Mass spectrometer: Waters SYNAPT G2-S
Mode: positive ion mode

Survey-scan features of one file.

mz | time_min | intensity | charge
147.012 | 0.76 | 5.7e2 | -
229.051 | 0.80 | 8.2e2 | -
147.011 | 1.43 | 5.9e2 | -
229.051 | 1.50 | 8.7e2 | -
128.954 | 2.19 | 7.9e2 | -
351.195 | 7.40 | 5.4e2 | -
189.058 | 7.53 | 5.1e2 | -
351.195 | 7.66 | 6.0e2 | -
408.217 | 8.22 | 5.6e2 | 1
407.222 | 8.22 | 5.9e2 | -
69.034 | 8.34 | 5.1e2 | -
161.027 | 8.35 | 6.2e2 | -
408.218 | 8.51 | 6.9e2 | -
161.027 | 8.59 | 5.2e2 | -
231.636 | 8.69 | 5.7e2 | -
161.027 | 8.76 | 5.2e2 | -
407.221 | 8.94 | 7.7e2 | -
231.636 | 9.10 | 5.0e2 | -
408.219 | 9.14 | 5.8e2 | -
230.053 | 9.21 | 5.3e2 | -
189.058 | 9.21 | 5.3e2 | -
279.093 | 9.24 | 5.1e2 | -
408.215 | 9.27 | 6.4e2 | -
161.027 | 9.34 | 7.7e2 | -
69.034 | 9.35 | 5.1e2 | -
432.251 | 9.41 | 5.9e2 | -
433.237 | 9.41 | 5.3e2 | -
189.058 | 9.43 | 5.1e2 | -
477.263 | 9.45 | 5.0e2 | -
231.636 | 9.53 | 5.4e2 | -
432.252 | 9.62 | 6.0e2 | -
147.011 | 9.74 | 3.8e3 | -
161.027 | 9.76 | 6.2e2 | -
432.253 | 9.84 | 5.9e2 | -
229.051 | 9.89 | 2.8e3 | -
434.235 | 9.90 | 5.4e2 | 1
231.635 | 9.91 | 6.2e2 | -
161.027 | 9.92 | 6.3e2 | -
69.034 | 9.97 | 5.0e2 | -
231.636 | 10.02 | 5.6e2 | -
477.266 | 10.10 | 5.1e2 | -
237.635 | 10.12 | 5.4e2 | -
69.034 | 10.12 | 5.7e2 | -
477.263 | 10.23 | 6.3e2 | 1
477.260 | 10.34 | 5.8e2 | -
434.235 | 10.40 | 5.9e2 | 1
161.027 | 10.41 | 5.9e2 | 1
352.197 | 10.43 | 5.5e2 | -
237.635 | 10.43 | 7.7e2 | 2
477.263 | 10.43 | 7.0e2 | 1
231.635 | 10.44 | 5.2e2 | -
161.027 | 10.45 | 5.5e2 | -
433.237 | 10.50 | 7.1e2 | -
268.163 | 10.56 | 5.6e2 | -
147.011 | 10.62 | 3.8e3 | -
408.218 | 10.67 | 5.8e2 | -
237.636 | 10.71 | 6.5e2 | -
355.131 | 10.75 | 5.4e2 | -
493.258 | 10.75 | 5.0e2 | -
161.027 | 10.76 | 6.3e2 | -
148.012 | 10.84 | 5.3e2 | -
408.223 | 10.85 | 7.2e2 | -
449.233 | 10.86 | 5.5e2 | -
477.263 | 10.90 | 8.2e2 | -
69.034 | 10.92 | 5.1e2 | -
434.235 | 10.98 | 5.8e2 | -
449.234 | 11.01 | 5.3e2 | -
408.223 | 11.06 | 5.9e2 | -
434.238 | 11.17 | 5.0e2 | 1
230.053 | 11.18 | 5.0e2 | -
463.251 | 11.19 | 6.4e2 | -
449.229 | 11.20 | 7.3e2 | -
463.247 | 11.20 | 6.7e2 | -
351.195 | 11.22 | 3.2e3 | -
352.198 | 11.23 | 8.6e2 | -
434.235 | 11.30 | 6.8e2 | -
407.221 | 11.37 | 2.5e3 | -
463.248 | 11.40 | 5.8e2 | -
477.266 | 11.43 | 8.4e2 | -
433.235 | 11.43 | 1.0e3 | -
69.034 | 11.43 | 5.2e2 | -
449.237 | 11.45 | 4.9e2 | -
434.237 | 11.53 | 7.2e2 | -
352.197 | 11.58 | 6.4e2 | -
408.223 | 11.61 | 7.4e2 | -
161.027 | 11.65 | 6.1e2 | -
477.263 | 11.68 | 1.3e3 | -
434.239 | 11.71 | 5.2e2 | 1
434.234 | 11.80 | 6.6e2 | -
478.264 | 11.88 | 6.6e2 | -
434.237 | 11.88 | 8.0e2 | -
449.236 | 11.94 | 6.2e2 | 1
213.160 | 12.06 | 6.2e2 | -
478.266 | 12.10 | 5.1e2 | -
434.236 | 12.18 | 8.5e2 | -
493.258 | 12.20 | 7.8e2 | -
418.237 | 12.24 | 5.4e2 | -
478.266 | 12.26 | 6.6e2 | 1
325.196 | 12.28 | 5.1e2 | 2
478.269 | 12.32 | 5.3e2 | -
448.248 | 12.33 | 5.5e2 | -
291.138 | 12.34 | 5.6e2 | 1
434.233 | 12.43 | 5.0e2 | -
493.258 | 12.47 | 7.6e2 | -
423.253 | 12.49 | 5.0e2 | -
449.233 | 12.63 | 1.1e3 | -
478.266 | 12.64 | 7.8e2 | 1
489.274 | 12.66 | 5.1e2 | -
325.195 | 12.72 | 5.3e2 | -
434.238 | 12.73 | 8.1e2 | -
397.281 | 12.75 | 5.2e2 | -
448.248 | 12.77 | 5.0e2 | -
433.254 | 12.78 | 6.6e2 | -
260.164 | 12.84 | 5.5e2 | -
449.232 | 12.92 | 8.2e2 | 1
434.236 | 12.99 | 6.8e2 | -
418.237 | 13.15 | 7.7e2 | -
168.618 | 13.20 | 5.1e2 | -
493.258 | 13.26 | 8.9e2 | -
260.165 | 13.32 | 5.4e2 | -
432.281 | 13.33 | 5.8e2 | 1
434.236 | 13.33 | 1.0e3 | -
464.253 | 13.35 | 6.5e2 | 1
325.195 | 13.35 | 5.6e2 | 1
449.236 | 13.35 | 5.4e2 | -
397.281 | 13.35 | 5.3e2 | -
407.221 | 13.41 | 8.4e2 | -
423.253 | 13.42 | 9.6e2 | -
381.286 | 13.42 | 5.7e2 | 1
479.266 | 13.42 | 5.2e2 | -
435.250 | 13.50 | 5.1e2 | -
562.315 | 13.52 | 6.5e2 | -
479.261 | 13.53 | 5.5e2 | 1
449.232 | 13.59 | 7.9e2 | 1
260.164 | 13.59 | 7.6e2 | -
476.279 | 13.59 | 6.5e2 | -
503.290 | 13.62 | 5.5e2 | -
325.196 | 13.63 | 5.4e2 | -
519.320 | 13.71 | 6.7e2 | -
434.240 | 13.72 | 2.8e3 | -
464.246 | 13.72 | 1.3e3 | -
562.318 | 13.73 | 8.0e2 | -
519.324 | 13.75 | 5.9e2 | -
317.199 | 13.76 | 6.7e2 | -
418.237 | 13.79 | 1.4e3 | -
476.307 | 13.79 | 7.5e2 | -
260.165 | 13.80 | 7.2e2 | -
419.220 | 13.80 | 6.1e2 | -
435.238 | 13.81 | 7.1e2 | -
479.266 | 13.83 | 7.9e2 | -
465.249 | 13.83 | 5.8e2 | -
463.248 | 13.87 | 5.5e3 | -
464.250 | 13.88 | 1.5e3 | -
435.241 | 13.89 | 1.5e3 | 1
435.255 | 13.96 | 7.0e2 | -
325.196 | 13.96 | 5.5e2 | -
432.253 | 13.97 | 1.5e4 | -
489.266 | 14.00 | 6.8e2 | -
435.242 | 14.00 | 1.2e3 | -
419.224 | 14.00 | 6.3e2 | -
387.196 | 14.02 | 8.8e2 | -
479.259 | 14.04 | 1.0e3 | -
476.247 | 14.04 | 5.9e2 | -
229.051 | 14.05 | 5.7e2 | -
435.250 | 14.06 | 1.1e3 | -
435.242 | 14.08 | 1.3e3 | 1
520.331 | 14.08 | 1.1e3 | 1
507.321 | 14.08 | 8.7e2 | -
435.251 | 14.08 | 7.0e2 | -
430.237 | 14.08 | 7.5e2 | -
435.236 | 14.14 | 1.3e3 | -
539.245 | 14.15 | 6.4e2 | -
550.316 | 14.15 | 5.0e2 | 1
433.258 | 14.16 | 2.2e3 | -
435.243 | 14.17 | 1.5e3 | -
419.222 | 14.17 | 5.7e2 | -
296.194 | 14.17 | 5.7e2 | -
560.298 | 14.17 | 5.2e2 | -
476.250 | 14.18 | 7.1e2 | -
419.220 | 14.18 | 5.5e2 | -
435.235 | 14.19 | 1.1e3 | -
231.634 | 14.21 | 5.2e2 | -
435.240 | 14.23 | 1.4e3 | -
465.252 | 14.23 | 5.4e2 | -
476.245 | 14.24 | 5.1e2 | -
435.235 | 14.25 | 8.3e2 | -
563.318 | 14.25 | 5.9e2 | -
465.253 | 14.27 | 5.3e2 | -
434.259 | 14.27 | 6.0e2 | -
562.324 | 14.27 | 8.3e2 | -
254.165 | 14.28 | 2.8e3 | 1
507.321 | 14.28 | 2.5e3 | 1
388.180 | 14.28 | 9.0e2 | -
388.177 | 14.30 | 7.0e2 | -
254.666 | 14.30 | 9.2e2 | -
231.636 | 14.31 | 1.1e3 | -
432.205 | 14.31 | 8.9e2 | -
564.362 | 14.31 | 8.1e2 | 1
310.192 | 14.33 | 5.7e2 | -
433.238 | 14.33 | 2.0e4 | 1
434.260 | 14.34 | 5.3e2 | -
260.164 | 14.38 | 2.1e3 | 1
562.315 | 14.39 | 1.9e3 | -
519.321 | 14.39 | 2.3e3 | -
486.281 | 14.39 | 5.1e2 | -
530.294 | 14.39 | 5.1e2 | -
472.284 | 14.40 | 5.7e2 | -
476.248 | 14.40 | 5.6e2 | -
98.976 | 14.41 | 6.8e2 | -
351.195 | 14.41 | 8.0e2 | -
296.193 | 14.43 | 7.7e2 | -
237.635 | 14.44 | 7.5e2 | -
434.259 | 14.45 | 5.4e2 | -
475.248 | 14.46 | 1.5e3 | -
520.324 | 14.46 | 7.8e2 | -
435.252 | 14.46 | 7.7e2 | -
477.263 | 14.46 | 2.5e4 | -
435.240 | 14.47 | 1.4e3 | -
545.307 | 14.47 | 7.9e2 | -
608.384 | 14.47 | 7.7e2 | -
433.258 | 14.48 | 2.2e3 | -
465.260 | 14.48 | 5.0e2 | -
303.070 | 14.48 | 6.2e2 | -
478.266 | 14.49 | 6.6e3 | -
479.265 | 14.53 | 1.9e3 | -
435.233 | 14.53 | 9.8e2 | -
545.309 | 14.53 | 8.7e2 | -
273.168 | 14.53 | 5.6e2 | -
520.329 | 14.56 | 5.4e2 | -
434.260 | 14.57 | 6.8e2 | -
633.392 | 14.57 | 7.5e2 | -
382.289 | 14.59 | 6.1e2 | -
317.699 | 14.61 | 9.0e2 | -
652.411 | 14.62 | 6.1e2 | 1
665.313 | 14.63 | 6.6e2 | 1
231.636 | 14.63 | 5.6e2 | -
448.244 | 14.63 | 5.0e2 | -
485.279 | 14.69 | 1.6e3 | 1
472.287 | 14.69 | 7.3e2 | -
545.312 | 14.69 | 7.2e2 | -
520.324 | 14.69 | 6.8e2 | -
294.693 | 14.70 | 7.3e2 | -
530.290 | 14.71 | 5.1e2 | -
369.287 | 14.71 | 1.2e3 | -
499.295 | 14.71 | 9.4e2 | -
479.266 | 14.71 | 1.2e3 | -
591.379 | 14.71 | 6.1e2 | -
296.694 | 14.71 | 5.7e2 | -
621.305 | 14.72 | 5.6e2 | -
260.666 | 14.73 | 8.1e2 | 2
500.280 | 14.74 | 6.2e2 | -
318.200 | 14.74 | 5.3e2 | -
696.438 | 14.75 | 6.1e2 | 1
489.263 | 14.76 | 1.2e3 | -
294.694 | 14.76 | 7.8e2 | -
539.249 | 14.77 | 5.6e2 | 1
371.200 | 14.78 | 5.3e2 | -
407.222 | 14.78 | 5.4e2 | -
403.259 | 14.78 | 5.2e2 | -
231.636 | 14.85 | 6.1e2 | -
191.147 | 14.86 | 6.6e2 | -
463.251 | 14.86 | 5.4e2 | 1
486.286 | 14.86 | 5.1e2 | -
486.279 | 14.86 | 7.5e2 | -
508.324 | 14.86 | 5.4e2 | -
665.320 | 14.86 | 5.1e2 | -
371.201 | 14.86 | 5.4e2 | -
507.321 | 14.89 | 1.6e3 | -
500.282 | 14.89 | 6.2e2 | -
489.268 | 14.90 | 5.1e2 | 1
544.305 | 14.90 | 3.1e3 | -
294.694 | 14.92 | 6.3e2 | -
485.279 | 14.93 | 1.7e3 | -
434.236 | 14.94 | 6.0e2 | 1
434.253 | 14.96 | 6.0e2 | -
395.261 | 14.97 | 5.8e2 | 2
499.295 | 14.98 | 8.7e2 | -
551.318 | 14.99 | 6.5e2 | -
472.283 | 15.00 | 1.2e3 | -
546.304 | 15.05 | 5.0e2 | 1
545.307 | 15.05 | 1.2e3 | -
294.695 | 15.06 | 8.4e2 | -
665.312 | 15.06 | 6.7e2 | -
620.303 | 15.06 | 1.4e3 | -
318.199 | 15.06 | 7.4e2 | 2
634.398 | 15.09 | 5.1e2 | -
500.274 | 15.09 | 5.1e2 | -
665.318 | 15.09 | 5.7e2 | -
413.313 | 15.10 | 5.6e2 | -
588.385 | 15.10 | 5.0e2 | -
500.282 | 15.10 | 6.0e2 | 1
254.164 | 15.11 | 6.0e2 | -
621.305 | 15.14 | 9.6e2 | 1
588.377 | 15.14 | 7.1e2 | -
407.222 | 15.15 | 5.2e2 | -
296.696 | 15.15 | 7.2e2 | -
485.280 | 15.16 | 1.2e3 | -
665.313 | 15.18 | 7.8e2 | -
591.378 | 15.20 | 6.5e2 | -
551.281 | 15.21 | 5.3e2 | -
434.248 | 15.22 | 7.4e2 | -
472.284 | 15.22 | 1.2e3 | -
565.331 | 15.23 | 5.2e2 | -
295.196 | 15.23 | 5.1e2 | -
545.297 | 15.23 | 5.0e2 | -
317.700 | 15.24 | 1.7e3 | -
221.030 | 15.25 | 2.0e3 | -
310.190 | 15.25 | 1.2e3 | -
665.314 | 15.25 | 6.3e2 | -
620.309 | 15.31 | 6.7e2 | -
500.279 | 15.32 | 8.3e2 | -
434.240 | 15.32 | 7.6e2 | -
403.259 | 15.32 | 4.9e2 | 2
591.380 | 15.32 | 6.8e2 | -
351.200 | 15.32 | 6.1e2 | -
310.692 | 15.32 | 5.7e2 | -
519.315 | 15.32 | 5.5e2 | -
370.290 | 15.34 | 5.1e2 | -
545.311 | 15.34 | 5.2e2 | -
544.305 | 15.36 | 1.7e3 | -
295.194 | 15.37 | 8.5e2 | -
479.273 | 15.37 | 5.1e2 | -
434.246 | 15.37 | 9.1e2 | -
317.198 | 15.39 | 3.3e3 | -
565.332 | 15.39 | 5.5e2 | -
296.691 | 15.39 | 5.0e2 | -
395.257 | 15.39 | 5.0e2 | 2
303.069 | 15.40 | 8.0e2 | -
336.230 | 15.40 | 5.9e2 | -
619.377 | 15.41 | 5.0e2 | -
354.240 | 15.41 | 6.9e2 | -
665.317 | 15.42 | 7.1e2 | 1
434.238 | 15.42 | 5.4e2 | -
407.258 | 15.42 | 8.0e2 | -
294.693 | 15.43 | 1.1e3 | -
434.256 | 15.43 | 5.9e2 | -
351.195 | 15.43 | 8.3e2 | -
591.375 | 15.44 | 6.0e2 | -
500.281 | 15.44 | 7.1e2 | -
463.247 | 15.47 | 6.5e2 | -
506.271 | 15.47 | 6.1e2 | -
407.260 | 15.51 | 7.1e2 | -
465.263 | 15.53 | 6.8e2 | -
245.067 | 15.53 | 1.7e3 | -
318.200 | 15.54 | 6.0e2 | -
434.240 | 15.54 | 6.4e2 | -
294.693 | 15.55 | 1.2e3 | -
296.193 | 15.56 | 1.7e3 | 2
634.390 | 15.56 | 7.5e2 | -
551.318 | 15.58 | 1.3e3 | 1
263.077 | 15.58 | 5.1e2 | 1
588.379 | 15.59 | 1.1e3 | -
434.245 | 15.59 | 6.2e2 | -
591.377 | 15.59 | 5.3e2 | -
565.333 | 15.59 | 7.5e2 | -
465.265 | 15.61 | 6.4e2 | -
499.298 | 15.61 | 5.2e2 | -
295.195 | 15.61 | 5.1e2 | -
517.305 | 15.62 | 8.7e2 | -
336.231 | 15.62 | 6.2e2 | -
191.147 | 15.62 | 7.5e2 | -
434.252 | 15.62 | 6.1e2 | -
222.033 | 15.62 | 5.3e2 | -
550.316 | 15.62 | 3.3e3 | -
168.618 | 15.64 | 5.2e2 | -
318.201 | 15.65 | 5.4e2 | -
407.258 | 15.68 | 9.5e2 | -
465.264 | 15.70 | 5.9e2 | -
507.255 | 15.75 | 5.6e2 | -
517.306 | 15.75 | 8.0e2 | 1
551.281 | 15.76 | 6.0e2 | 1
369.287 | 15.78 | 1.3e3 | -
507.258 | 15.78 | 6.7e2 | -
633.389 | 15.79 | 2.0e3 | 1
288.217 | 15.90 | 5.1e2 | -
332.230 | 15.97 | 5.1e2 | -
588.381 | 15.98 | 6.6e2 | -
147.011 | 15.98 | 5.0e2 | -
395.264 | 15.99 | 8.3e2 | -
332.227 | 15.99 | 6.1e2 | -
434.239 | 16.00 | 5.3e2 | -
634.389 | 16.01 | 6.9e2 | -
168.618 | 16.02 | 8.4e2 | -
517.306 | 16.05 | 7.3e2 | -
279.094 | 16.05 | 5.7e2 | -
191.147 | 16.07 | 9.1e2 | -
564.331 | 16.10 | 2.3e3 | -
336.229 | 16.10 | 9.3e2 | 1
382.290 | 16.11 | 3.2e3 | -
499.296 | 16.12 | 7.1e2 | -
383.293 | 16.14 | 5.1e2 | -
374.256 | 16.14 | 5.0e2 | -
588.379 | 16.15 | 7.9e2 | -
351.195 | 16.20 | 7.9e2 | 1
168.618 | 16.21 | 7.7e2 | -
433.256 | 16.21 | 5.3e2 | -
565.334 | 16.22 | 1.0e3 | 1
381.287 | 16.23 | 1.5e4 | -
395.762 | 16.23 | 5.0e2 | -
463.247 | 16.26 | 6.4e2 | -
